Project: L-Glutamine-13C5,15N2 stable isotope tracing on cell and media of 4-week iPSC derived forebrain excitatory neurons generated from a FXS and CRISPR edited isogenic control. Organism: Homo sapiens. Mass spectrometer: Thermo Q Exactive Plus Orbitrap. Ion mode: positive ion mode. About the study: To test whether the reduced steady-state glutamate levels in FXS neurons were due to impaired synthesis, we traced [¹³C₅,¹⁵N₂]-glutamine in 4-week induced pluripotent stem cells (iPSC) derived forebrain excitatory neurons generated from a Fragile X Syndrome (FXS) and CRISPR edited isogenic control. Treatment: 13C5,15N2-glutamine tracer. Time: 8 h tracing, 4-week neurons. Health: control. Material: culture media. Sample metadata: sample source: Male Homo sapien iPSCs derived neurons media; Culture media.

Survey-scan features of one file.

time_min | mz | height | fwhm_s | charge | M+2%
1.98 | 784.585 | 7.1e6 | 16 | 1 | -
1.98 | 782.569 | 6.8e6 | 19 | 1 | -
1.98 | 810.600 | 5.9e6 | 20 | 1 | -
1.98 | 808.585 | 3.9e6 | 16 | 1 | -
1.98 | 812.615 | 3.2e6 | 21 | 1 | 20
1.98 | 371.101 | 1.5e6 | 11 | 1 | 17
1.98 | 554.176 | 1.2e6 | 13 | 1 | 29
2.00 | 760.585 | 3.3e7 | 24 | 1 | 16
2.00 | 758.570 | 1.8e7 | 20 | 1 | -
2.00 | 786.601 | 8.6e6 | 21 | 1 | -
2.00 | 756.554 | 4.9e6 | 16 | 1 | -
2.00 | 536.166 | 4.3e6 | 21 | 1 | 30
2.00 | 704.523 | 3.8e6 | 19 | 1 | -
2.00 | 780.553 | 2.1e6 | 14 | 1 | -
2.00 | 728.523 | 1.8e6 | 14 | 1 | -
2.00 | 84.509 | 1.6e6 | 14 | - | -
2.00 | 81.394 | 1.6e6 | 16 | - | -
2.00 | 754.537 | 1.2e6 | 17 | 1 | -
2.00 | 746.569 | 9.4e5 | 21 | 1 | -
2.02 | 732.554 | 3.2e7 | 19 | 1 | -
2.02 | 393.286 | 1.2e7 | 11 | 1 | 3
2.02 | 730.539 | 1.1e7 | 17 | 1 | -
2.02 | 706.538 | 7.5e6 | 20 | 1 | 16
2.02 | 376.259 | 6.0e6 | 11 | 1 | -
2.02 | 610.184 | 3.3e6 | 27 | 1 | 38
2.02 | 184.073 | 1.4e6 | 21 | - | -
2.05 | 734.569 | 1.4e7 | 26 | 1 | 16
2.05 | 356.279 | 1.1e6 | 10 | 1 | -
2.05 | 685.204 | 9.8e5 | 27 | - | -
2.07 | 387.180 | 4.8e7 | 10 | 1 | 3
2.07 | 404.207 | 2.0e7 | 11 | 1 | 4
2.07 | 432.238 | 9.3e6 | 14 | 1 | 4
2.07 | 105.070 | 6.7e6 | 11 | 1 | -
2.07 | 267.123 | 4.4e6 | 11 | 1 | -
2.07 | 91.055 | 1.2e6 | 14 | - | -
2.07 | 402.249 | 1.1e6 | 10 | 1 | -
2.07 | 320.132 | 1.1e6 | 11 | - | -
2.07 | 369.170 | 9.9e5 | 10 | - | -
2.09 | 219.138 | 8.7e6 | 14 | 1 | -
2.09 | 243.183 | 4.0e6 | 14 | 2 | -
2.09 | 283.118 | 3.7e6 | 14 | 1 | -
2.09 | 121.065 | 2.8e6 | 11 | - | -
2.09 | 119.049 | 1.9e6 | 16 | - | -
2.09 | 448.233 | 1.2e6 | 16 | 1 | -
2.09 | 121.101 | 9.9e5 | 27 | - | -
2.09 | 109.102 | 9.7e5 | 24 | - | -
2.09 | 195.138 | 9.5e5 | 17 | - | -
2.09 | 177.091 | 9.2e5 | 21 | - | -
2.12 | 284.207 | 1.9e8 | 11 | 1 | 1
2.12 | 267.180 | 1.3e7 | 11 | 1 | -
2.12 | 316.212 | 5.6e6 | 13 | 1 | -
2.12 | 328.233 | 4.2e6 | 11 | 1 | -
2.12 | 470.144 | 2.1e6 | 10 | 1 | -
2.12 | 403.175 | 2.0e6 | 14 | 1 | -
2.12 | 228.196 | 1.7e6 | 21 | - | -
2.12 | 255.159 | 1.7e6 | 14 | 1 | -
2.12 | 684.203 | 1.6e6 | 29 | - | -
2.12 | 254.160 | 1.3e6 | 11 | - | -
2.12 | 118.065 | 1.3e6 | 16 | - | -
2.12 | 298.186 | 1.1e6 | 10 | - | -
2.12 | 269.138 | 1.1e6 | 13 | - | -
2.12 | 95.086 | 1.1e6 | 26 | - | -
2.12 | 113.060 | 1.1e6 | 19 | - | -
2.12 | 327.159 | 9.3e5 | 14 | - | -
2.14 | 268.212 | 3.7e6 | 9 | - | -
2.14 | 87.045 | 1.2e6 | 16 | - | -
2.14 | 401.160 | 9.3e5 | 14 | 1 | -
2.17 | 240.181 | 2.4e8 | 11 | 1 | 1
2.17 | 223.154 | 5.5e7 | 11 | 1 | 1
2.17 | 147.102 | 6.8e6 | 13 | 1 | -
2.19 | 103.076 | 1.6e7 | 21 | 1 | -
2.19 | 703.575 | 3.3e6 | 23 | 1 | 15
2.19 | 312.238 | 1.0e6 | 9 | - | -
2.19 | 241.178 | 9.6e5 | 10 | - | -
2.21 | 160.043 | 1.5e7 | 10 | 1 | 4
2.21 | 335.106 | 1.3e7 | 10 | 1 | 2
2.21 | 176.071 | 8.7e6 | 10 | 1 | -
2.21 | 380.164 | 4.4e6 | 13 | 1 | -
2.21 | 123.081 | 3.8e6 | 23 | 1 | -
2.21 | 731.606 | 1.9e6 | 24 | - | -
2.21 | 97.065 | 1.7e6 | 26 | - | -
2.21 | 114.038 | 1.3e6 | 10 | - | -
2.21 | 217.122 | 1.2e6 | 21 | - | -
2.24 | 161.096 | 2.8e6 | 19 | 1 | -
2.24 | 496.340 | 1.8e6 | 11 | 1 | -
2.24 | 179.107 | 1.4e6 | 19 | - | -
2.24 | 357.088 | 1.0e6 | 13 | - | -
2.28 | 253.165 | 6.5e6 | 10 | 1 | -
2.28 | 270.191 | 5.9e6 | 10 | 1 | -
2.28 | 177.128 | 3.8e6 | 17 | 1 | 9
2.31 | 209.138 | 5.6e7 | 11 | 1 | 1
2.31 | 226.165 | 9.6e6 | 13 | 1 | -
2.31 | 244.191 | 2.7e6 | 9 | 1 | -
2.33 | 226.180 | 5.1e6 | 9 | 1 | -
2.33 | 177.112 | 9.3e5 | 24 | - | -
2.36 | 289.162 | 9.6e5 | 14 | - | -
2.36 | 163.112 | 9.1e5 | 16 | - | -
2.38 | 133.086 | 2.8e6 | 13 | - | -
2.38 | 89.060 | 1.8e6 | 14 | - | -
2.40 | 165.112 | 3.0e7 | 10 | 1 | 1
2.40 | 182.139 | 5.6e6 | 10 | 1 | -
2.40 | 302.196 | 4.8e6 | 6 | - | -
2.40 | 156.138 | 1.6e6 | 16 | 1 | -
2.40 | 130.086 | 1.5e6 | 14 | - | -
2.40 | 212.165 | 1.1e6 | 7 | - | -
2.43 | 239.149 | 2.0e6 | 9 | 1 | -
2.43 | 369.352 | 1.2e6 | 7 | 1 | -
2.45 | 400.102 | 1.0e7 | 11 | 1 | 2
2.45 | 116.071 | 3.8e6 | 59 | - | -
2.45 | 195.123 | 3.4e6 | 19 | 1 | -
2.45 | 171.113 | 3.4e6 | 32 | - | -
2.45 | 192.160 | 2.9e6 | 10 | 1 | -
2.45 | 307.115 | 1.1e6 | 16 | 1 | -
2.48 | 330.191 | 1.2e6 | 17 | 1 | -
2.55 | 113.108 | 1.3e6 | 42 | - | -
2.67 | 114.092 | 3.9e6 | 24 | 1 | -
2.72 | 104.107 | 2.4e6 | 19 | - | -
2.79 | 178.123 | 1.8e6 | 61 | - | -
2.84 | 79.022 | 3.8e6 | 6 | - | -
2.86 | 151.097 | 1.1e6 | 30 | 1 | -
2.88 | 116.071 | 2.9e6 | 36 | - | -
3.03 | 79.022 | 2.2e7 | 6 | - | -
3.03 | 104.107 | 3.2e6 | 19 | - | -
3.05 | 167.093 | 2.1e6 | 7 | - | -
3.08 | 79.022 | 2.6e7 | 4 | - | -
3.13 | 74.097 | 4.2e6 | 63 | - | -
3.15 | 81.018 | 1.7e6 | 19 | 1 | -
3.20 | 120.048 | 1.2e6 | 22 | 1 | 7
3.22 | 123.056 | 7.7e6 | 22 | 1 | 1
3.22 | 86.097 | 4.4e6 | 88 | 1 | -
3.25 | 171.149 | 3.1e6 | 107 | - | -
3.27 | 79.022 | 3.3e7 | 16 | - | -
3.27 | 167.093 | 4.0e6 | 13 | 1 | -
3.32 | 88.076 | 4.5e6 | 96 | - | -
3.32 | 202.180 | 3.8e6 | 17 | 1 | -
3.34 | 246.170 | 1.2e7 | 42 | - | -
3.34 | 263.096 | 9.1e5 | 25 | - | -
3.39 | 72.081 | 1.6e6 | 72 | - | -
3.41 | 74.097 | 4.7e6 | 17 | - | -
3.41 | 104.107 | 4.6e6 | 28 | 1 | -
3.41 | 247.173 | 1.5e6 | 42 | 1 | -
3.44 | 130.159 | 2.1e6 | 108 | - | -
3.51 | 116.071 | 2.6e6 | 12 | - | -
3.54 | 171.149 | 3.0e6 | 14 | - | -
3.54 | 150.055 | 1.4e6 | 6 | - | -
3.58 | 128.954 | 9.1e5 | 77 | - | -
3.68 | 271.075 | 5.4e6 | 38 | 1 | 5
3.68 | 74.097 | 4.8e6 | 23 | - | -
3.68 | 116.071 | 2.5e6 | 7 | - | -
3.75 | 150.055 | 7.6e6 | 20 | 1 | -
3.78 | 168.066 | 8.0e6 | 22 | 1 | 1
3.83 | 234.161 | 1.3e6 | 43 | 1 | -
3.90 | 104.107 | 3.4e6 | 49 | - | -
3.92 | 116.071 | 2.7e6 | 16 | - | -
3.92 | 123.056 | 1.2e6 | 6 | - | -
3.95 | 83.061 | 9.3e5 | 22 | - | -
3.97 | 232.154 | 9.2e6 | 45 | 1 | -
3.99 | 171.149 | 4.0e6 | 27 | - | -
4.09 | 171.149 | 3.6e6 | 10 | - | -
4.09 | 268.104 | 2.5e6 | 25 | 1 | -
4.09 | 123.056 | 1.3e6 | 16 | - | -
4.16 | 150.113 | 1.4e6 | 13 | 1 | -
4.26 | 116.071 | 2.9e6 | 9 | - | -
4.28 | 171.149 | 3.3e6 | 14 | - | -
4.31 | 123.056 | 1.2e6 | 6 | - | -
4.35 | 114.067 | 2.0e6 | 177 | - | -
4.38 | 74.097 | 5.3e6 | 14 | - | -
4.38 | 100.113 | 9.3e5 | 136 | - | -
4.40 | 220.118 | 9.3e7 | 39 | 1 | -
4.40 | 305.124 | 6.8e6 | 40 | 1 | 2
4.40 | 202.107 | 3.7e6 | 39 | 1 | -
4.40 | 136.062 | 3.1e6 | 20 | 1 | -
4.40 | 184.097 | 1.3e6 | 38 | 1 | -
4.43 | 134.118 | 1.7e6 | 27 | 1 | -
4.45 | 242.100 | 1.1e7 | 38 | 1 | -
4.45 | 113.108 | 2.2e6 | 100 | - | -
4.47 | 114.067 | 2.9e6 | 7 | - | -
4.47 | 123.056 | 1.4e6 | 29 | - | -
4.55 | 114.067 | 3.2e6 | 13 | 1 | -
4.62 | 218.139 | 9.0e6 | 32 | 1 | 4
4.62 | 116.071 | 2.8e6 | 20 | - | -
4.62 | 72.081 | 1.8e6 | 4 | - | -
4.69 | 121.084 | 3.7e6 | 9 | - | -
4.72 | 72.081 | 1.9e6 | 30 | - | -
4.72 | 345.087 | 1.8e6 | 32 | 1 | -
4.72 | 144.081 | 1.7e6 | 9 | - | -
4.72 | 234.077 | 1.6e6 | 119 | 1 | 6
4.72 | 104.071 | 1.0e6 | 20 | - | -
4.72 | 237.087 | 9.1e5 | 14 | 1 | -
4.74 | 74.097 | 5.3e6 | 23 | 1 | -
4.74 | 171.149 | 3.1e6 | 20 | - | -
4.74 | 116.071 | 3.0e6 | 9 | - | -
4.79 | 166.086 | 8.6e7 | 14 | 1 | -
4.79 | 172.106 | 6.0e6 | 14 | 1 | -
4.79 | 126.101 | 3.7e6 | 14 | - | -
4.79 | 103.055 | 3.6e6 | 16 | 1 | -
4.79 | 112.051 | 1.0e6 | 6 | - | -
4.81 | 120.081 | 6.2e7 | 14 | 1 | -
4.81 | 121.084 | 5.4e6 | 12 | 1 | -
4.81 | 144.081 | 2.1e6 | 10 | 1 | -
